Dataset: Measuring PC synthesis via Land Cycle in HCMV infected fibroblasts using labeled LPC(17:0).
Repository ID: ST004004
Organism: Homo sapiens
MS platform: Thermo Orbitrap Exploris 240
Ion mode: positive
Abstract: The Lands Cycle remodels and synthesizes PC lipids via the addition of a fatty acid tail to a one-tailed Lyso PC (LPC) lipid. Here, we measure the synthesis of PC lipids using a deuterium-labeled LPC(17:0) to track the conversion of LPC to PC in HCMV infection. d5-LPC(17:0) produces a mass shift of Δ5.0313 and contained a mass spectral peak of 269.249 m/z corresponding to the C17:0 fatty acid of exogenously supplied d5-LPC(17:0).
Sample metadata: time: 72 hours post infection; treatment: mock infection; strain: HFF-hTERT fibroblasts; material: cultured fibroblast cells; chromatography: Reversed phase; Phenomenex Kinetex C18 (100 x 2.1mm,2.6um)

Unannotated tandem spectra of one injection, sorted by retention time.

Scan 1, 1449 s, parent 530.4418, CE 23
57.3842(86),
59.9509(91),
80.4945(100),
125.7110(81),
194.5949(80),
233.9582(75),
355.5223(84),
385.9662(88)

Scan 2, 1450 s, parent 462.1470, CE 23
52.7553(51),
66.6522(53),
70.1867(55),
78.1161(52),
88.2740(46),
113.3290(50),
124.1989(57),
202.0887(100),
258.3102(54)

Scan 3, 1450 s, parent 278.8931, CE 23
202.0887(100),
206.9260(48),
207.9490(53)

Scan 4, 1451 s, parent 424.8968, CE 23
71.8802(87),
104.1125(92),
118.9425(82),
172.0669(100),
266.9412(85)

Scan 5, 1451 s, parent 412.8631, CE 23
133.0217(81),
149.1031(89),
155.9325(87),
179.9804(93),
188.0528(95),
220.7779(100)

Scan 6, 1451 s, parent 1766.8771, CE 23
156.5811(79),
158.8737(73),
159.8678(100),
235.9389(70),
373.3606(72),
392.1781(75),
456.7299(80),
637.6666(82),
762.1274(80),
1315.1063(89)

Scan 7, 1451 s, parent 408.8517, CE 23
79.0682(70),
123.0241(62),
227.1129(64),
291.0290(61),
318.7932(100)

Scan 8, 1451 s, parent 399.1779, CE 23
57.0765(3),
118.0490(3),
248.9439(2),
258.8050(3),
304.9501(3),
399.1777(100)

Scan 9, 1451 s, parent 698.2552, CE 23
84.9242(31),
93.9150(33),
140.9669(30),
221.0843(42),
239.0965(72),
295.1042(100),
363.0302(39),
538.1742(40),
571.4591(36)

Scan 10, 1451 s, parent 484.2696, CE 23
66.9666(63),
110.0478(57),
134.8277(68),
140.1785(57),
190.2066(55),
191.2199(58),
305.2942(52),
335.7870(57),
339.3801(56),
484.2769(100)

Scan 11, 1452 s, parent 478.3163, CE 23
106.8891(76),
184.9637(87),
331.1742(82),
361.2078(100),
430.3748(83)

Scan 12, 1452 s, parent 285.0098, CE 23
56.7588(94),
71.2918(79),
87.3629(99),
103.8636(84),
155.6867(100)

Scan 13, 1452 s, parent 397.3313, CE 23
52.0435(28),
70.8838(23),
70.9787(27),
95.0120(28),
179.0568(23),
219.8728(26),
397.3315(100)

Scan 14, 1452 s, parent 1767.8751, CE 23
196.0678(90),
270.5927(78),
286.4686(75),
303.6395(96),
324.2012(100),
337.1990(73),
372.4677(84),
494.7318(89),
510.8236(79),
570.7452(76),
840.0403(83),
858.4164(80),
859.3347(87)

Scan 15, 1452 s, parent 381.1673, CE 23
68.9479(8),
81.1010(8),
171.9318(8),
175.1474(7),
175.1823(7),
201.0327(6),
221.8276(7),
381.1674(100)

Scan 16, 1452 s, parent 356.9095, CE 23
78.0599(49),
124.8821(67),
145.0465(52),
168.1161(48),
287.0073(100),
311.8870(52)

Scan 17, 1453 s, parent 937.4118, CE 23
168.0577(90),
262.0540(88),
282.7042(94),
397.3662(94),
419.1973(100)

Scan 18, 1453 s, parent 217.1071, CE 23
80.8864(22),
155.0704(41),
217.1063(100)

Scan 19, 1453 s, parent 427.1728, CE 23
57.9076(18),
130.8679(19),
365.8402(21),
422.4398(21),
427.1721(100)

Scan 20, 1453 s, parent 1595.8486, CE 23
164.3943(81),
191.4263(89),
194.5976(100),
245.0438(85),
309.2607(83),
957.3462(88),
1155.2368(94)

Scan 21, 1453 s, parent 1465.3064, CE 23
185.1893(94),
276.0333(94),
323.3438(92),
699.2352(100),
725.3698(95)

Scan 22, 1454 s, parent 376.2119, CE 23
78.9383(87),
81.0441(88),
93.0975(100),
96.0784(85),
122.9391(84),
137.0979(95)

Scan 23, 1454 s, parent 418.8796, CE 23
61.9269(76),
62.0461(82),
88.1217(77),
147.0107(84),
166.1566(83),
204.0416(100)

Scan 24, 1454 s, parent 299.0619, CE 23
56.9468(62),
59.0552(67),
62.9674(72),
138.0616(73),
213.1500(89),
275.0206(69),
299.0616(100)

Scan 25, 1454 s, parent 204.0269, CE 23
81.9346(14),
139.9576(16),
204.0271(100)

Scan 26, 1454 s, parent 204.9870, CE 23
88.9781(11),
96.0079(14),
204.9873(100)

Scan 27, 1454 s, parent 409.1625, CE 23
51.8751(19),
61.7241(21),
70.1507(19),
273.6598(23),
365.7348(20),
380.4692(26),
409.1620(100)

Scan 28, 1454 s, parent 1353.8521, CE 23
500.9196(87),
569.8720(91),
715.6650(100),
750.5175(83)

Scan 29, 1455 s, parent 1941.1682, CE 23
184.4131(71),
243.7584(71),
259.9453(80),
318.4429(85),
357.3490(73),
391.3705(81),
414.1982(77),
453.6521(79),
480.9196(82),
588.3665(77),
720.4168(88),
737.6107(78),
1085.0626(81),
1146.8489(100)

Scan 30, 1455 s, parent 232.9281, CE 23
78.9151(90),
90.8749(89),
109.8711(87),
181.1156(100),
230.0168(98)

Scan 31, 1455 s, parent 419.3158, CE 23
190.8156(100),
221.8817(98),
366.1255(78),
367.2703(92)

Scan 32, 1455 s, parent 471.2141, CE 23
67.9331(23),
168.1025(22),
331.2868(25),
471.2144(100)

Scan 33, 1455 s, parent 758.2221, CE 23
149.0448(6),
167.0558(12),
221.0846(19),
225.0433(5),
239.0952(18),
281.0513(32),
295.1028(9),
299.0617(100),
341.0178(5),
355.0702(43),
359.0288(30),
415.0372(35),
429.0885(53),
503.1075(47)

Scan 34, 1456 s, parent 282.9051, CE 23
63.1455(100),
68.3091(89),
72.0433(92),
83.1398(95),
83.6308(89),
103.3919(99),
103.9954(85),
113.5197(86)

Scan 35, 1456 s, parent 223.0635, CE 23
53.3805(18),
80.7418(22),
99.3399(18),
102.7080(21),
179.0399(19),
210.6459(19),
218.6567(18),
223.0635(100)

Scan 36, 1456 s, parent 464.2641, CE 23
70.9289(89),
81.0767(90),
88.0940(100),
133.0609(95),
213.1466(99),
258.1434(100),
261.3087(87),
437.2759(94),
444.8108(89)

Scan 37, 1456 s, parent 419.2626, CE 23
60.8552(88),
73.5853(82),
120.5527(84),
222.1625(100),
327.5398(87),
338.3548(88)

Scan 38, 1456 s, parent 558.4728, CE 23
117.9043(72),
206.2513(80),
207.8575(81),
214.8687(77),
310.8222(77),
310.8447(86),
317.9265(100),
359.4237(85),
476.5620(88)

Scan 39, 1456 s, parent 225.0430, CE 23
58.9982(32),
135.8553(35),
184.8176(35),
225.0436(100)

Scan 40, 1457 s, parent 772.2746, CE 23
80.9477(57),
137.8455(55),
202.0657(100),
316.2172(66),
422.8112(54)

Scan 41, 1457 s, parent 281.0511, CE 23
56.0739(51),
59.9382(51),
97.0376(46),
281.0521(100)

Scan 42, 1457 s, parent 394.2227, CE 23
50.9940(100),
57.0890(81),
86.9397(93),
232.8713(88),
238.9479(94),
351.9335(94)

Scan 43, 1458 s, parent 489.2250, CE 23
112.9904(7),
116.1365(7),
169.0174(7),
199.8808(6),
215.2126(8),
220.9468(7),
307.6645(7),
371.8350(7),
459.1842(8),
489.2243(100)

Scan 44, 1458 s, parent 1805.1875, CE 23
202.0654(100),
203.9314(65),
216.4939(67),
219.6457(71),
246.6023(69),
259.2527(92),
262.4714(69),
639.1666(70),
678.5149(73),
801.6629(67),
1102.8928(75),
1450.8201(72),
1562.2037(87)

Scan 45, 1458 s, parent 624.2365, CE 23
73.9573(90),
88.9783(100),
90.8857(78),
130.8628(78),
364.7114(82),
407.2135(78),
445.3810(85)

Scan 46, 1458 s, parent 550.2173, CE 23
65.9122(90),
90.9777(95),
377.6892(86),
379.8055(93),
468.7035(100),
499.3698(93)

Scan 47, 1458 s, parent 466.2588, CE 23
88.9287(19),
158.0523(24),
201.1094(21),
203.0852(100),
228.9307(19),
458.3401(21)

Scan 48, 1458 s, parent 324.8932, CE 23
52.9720(75),
59.0592(77),
100.9449(89),
235.1339(74),
240.2235(87),
295.9333(100)

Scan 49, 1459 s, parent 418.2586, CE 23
56.0335(82),
105.8635(91),
191.9428(88),
202.2459(100),
319.7820(97),
361.3238(92),
377.8701(95)

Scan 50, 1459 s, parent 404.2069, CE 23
55.8904(82),
55.9046(99),
270.1845(90),
276.1625(86),
279.7213(100),
348.1348(93)

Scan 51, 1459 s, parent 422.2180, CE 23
78.0643(72),
84.1035(65),
202.0656(100),
379.1618(63),
400.4310(73),
405.3979(64)

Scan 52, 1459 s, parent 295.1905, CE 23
70.0662(68),
145.9339(69),
149.0268(75),
164.9201(100),
203.8144(70),
254.2441(78)

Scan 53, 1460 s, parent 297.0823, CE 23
71.8961(80),
80.1086(85),
183.0673(82),
214.9621(100),
234.1047(79),
270.9500(82)

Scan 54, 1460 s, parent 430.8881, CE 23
52.0160(31),
104.0205(34),
106.9370(35),
121.9865(42),
180.1605(32),
190.1801(34),
197.1521(29),
202.0888(61),
277.0194(29),
360.0278(51),
361.0266(100)

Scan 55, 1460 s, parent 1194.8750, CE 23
144.4244(100),
152.7161(96),
193.8798(83),
579.1943(85),
738.5483(98)

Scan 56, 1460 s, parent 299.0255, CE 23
125.0471(88),
134.1688(81),
136.8801(68),
151.1542(73),
167.1741(88),
225.1269(100),
231.2949(72)

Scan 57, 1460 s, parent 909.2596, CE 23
111.8838(100),
206.9707(83),
469.0122(86),
471.2061(87)

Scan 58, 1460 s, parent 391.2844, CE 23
59.4910(72),
82.8452(91),
119.3339(90),
136.5989(92),
146.7063(80),
186.0717(88),
324.8936(100)

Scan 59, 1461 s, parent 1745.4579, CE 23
156.7985(82),
215.1171(74),
318.9316(82),
384.0751(82),
456.5852(81),
602.5404(97),
742.8009(90),
1301.2480(86),
1444.9312(89),
1455.8247(100),
1459.7896(92),
1482.0947(92),
1517.6736(90)

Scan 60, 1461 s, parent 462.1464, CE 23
159.1796(76),
162.9096(84),
233.2840(73),
270.2970(100),
336.8677(78),
348.1609(70)

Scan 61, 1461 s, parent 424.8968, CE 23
156.0109(93),
318.8913(83),
383.8186(100)

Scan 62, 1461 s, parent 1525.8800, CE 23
151.2065(74),
159.9114(75),
164.8920(79),
216.7556(79),
245.1035(79),
554.3099(91),
729.3834(75),
836.8262(100),
1139.3391(80),
1232.5944(98)

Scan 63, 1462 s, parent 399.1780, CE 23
50.9617(3),
99.9512(3),
128.0206(3),
306.0773(3),
399.1780(100)

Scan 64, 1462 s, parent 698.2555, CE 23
221.0843(85),
239.0949(100),
239.8292(43),
240.2077(43),
257.1792(43),
295.1041(69),
369.1233(56),
390.6851(43),
441.4064(43),
575.7051(45),
631.3923(44)

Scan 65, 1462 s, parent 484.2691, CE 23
83.9238(46),
89.9918(39),
248.7653(43),
320.3218(40),
443.9209(49),
484.2749(100)

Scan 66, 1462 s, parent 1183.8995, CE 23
304.7437(100),
433.9580(96),
467.0707(98),
994.4009(98)

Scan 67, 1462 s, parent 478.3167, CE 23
63.6707(75),
64.6358(71),
64.7471(95),
87.1197(81),
92.5980(68),
98.5326(94),
141.5836(82),
443.2489(76),
454.0756(100)

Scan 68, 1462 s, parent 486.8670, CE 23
93.0119(83),
123.8641(86),
333.1217(100),
368.7672(87),
401.0473(96),
456.1109(96)

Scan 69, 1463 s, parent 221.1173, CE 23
90.9767(28),
187.1648(5),
194.8695(6),
196.8144(6),
221.1173(100)

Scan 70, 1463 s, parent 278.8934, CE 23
56.5906(49),
59.2269(48),
59.5042(53),
61.5635(53),
64.7592(58),
77.8367(48),
118.8280(54),
128.3173(52),
228.8596(51),
228.9368(100)

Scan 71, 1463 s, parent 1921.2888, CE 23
150.0114(100),
160.8271(82),
223.4969(88),
233.0486(88),
308.7694(90),
382.2874(95),
382.5791(90),
971.9873(100),
1206.0613(100)

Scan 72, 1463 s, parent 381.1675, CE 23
138.0696(7),
218.9484(6),
254.8360(6),
256.9399(6),
307.3055(6),
319.9156(7),
381.1669(100)

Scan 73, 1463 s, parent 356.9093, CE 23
67.8940(100),
344.7163(91)

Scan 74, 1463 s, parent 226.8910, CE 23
63.0158(82),
94.1022(66),
177.0828(66),
226.8906(100)

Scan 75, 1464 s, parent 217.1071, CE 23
101.8901(23),
149.9707(22),
155.0700(33),
201.8410(22),
217.1064(100)

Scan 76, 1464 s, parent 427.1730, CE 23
50.0766(22),
57.8928(17),
88.9131(16),
181.0365(16),
372.4598(19),
427.1715(100)

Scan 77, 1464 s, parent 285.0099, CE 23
176.1009(97),
239.9207(100)

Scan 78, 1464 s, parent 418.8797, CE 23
69.8935(64),
116.8946(69),
155.0175(74),
192.1804(81),
229.2276(71),
303.3314(71),
350.8932(100)

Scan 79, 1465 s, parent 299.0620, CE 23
56.6804(83),
57.7545(58),
59.4630(61),
62.8063(63),
66.3408(75),
210.7505(65),
270.3519(60),
299.0608(100)

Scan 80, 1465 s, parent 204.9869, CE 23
116.8904(9),
128.0570(9),
137.9087(8),
204.9869(100)

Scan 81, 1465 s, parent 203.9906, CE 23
58.2972(14),
74.0031(15),
78.3103(16),
82.1752(13),
87.7947(19),
158.5575(17),
203.9908(100)

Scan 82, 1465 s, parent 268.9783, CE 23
63.9780(79),
66.8842(76),
71.0003(81),
91.0202(79),
97.1289(75),
139.8708(100),
153.0303(76),
184.2189(81)

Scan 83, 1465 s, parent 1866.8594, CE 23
190.5563(27),
203.0853(100),
241.8006(30),
320.2592(26),
374.0605(32),
379.0104(31),
433.3883(24),
737.1328(32),
782.5512(28),
1108.5970(29)

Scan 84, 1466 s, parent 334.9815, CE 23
67.0019(49),
89.7919(60),
114.2377(55),
121.7522(56),
203.6418(57),
205.0233(100),
267.5590(56)

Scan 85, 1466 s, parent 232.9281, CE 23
76.0938(89),
134.8491(97),
134.8557(100)

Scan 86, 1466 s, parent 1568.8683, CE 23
251.9654(86),
285.2482(87),
310.5779(88),
342.7799(82),
712.7310(100),
1119.6283(98),
1150.9463(86)

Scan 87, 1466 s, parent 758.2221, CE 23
149.0451(8),
167.0555(9),
221.0846(19),
225.0439(9),
239.0949(14),
281.0509(25),
295.1041(9),
299.0617(100),
341.0181(9),
355.0699(46),
359.0284(33),
415.0367(42),
429.0887(67),
503.1076(57)

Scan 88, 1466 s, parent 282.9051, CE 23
56.4439(60),
66.5530(52),
72.5436(54),
80.6730(54),
110.8323(52),
156.2665(57),
173.9891(61),
202.0655(100)

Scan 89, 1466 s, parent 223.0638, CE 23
66.8926(14),
70.0206(15),
78.8907(14),
90.0916(14),
142.9615(15),
185.8927(19),
223.0634(100)

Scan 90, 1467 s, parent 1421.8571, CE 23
175.8411(98),
325.9393(88),
459.6692(100),
539.2313(80),
628.5456(96),
827.4825(93),
1105.1890(98)

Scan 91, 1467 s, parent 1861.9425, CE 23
151.6675(78),
200.0616(83),
220.3041(83),
269.1094(97),
292.6086(77),
329.4150(92),
654.7861(86),
723.4838(75),
770.9573(76),
1263.9438(96),
1559.7649(100)
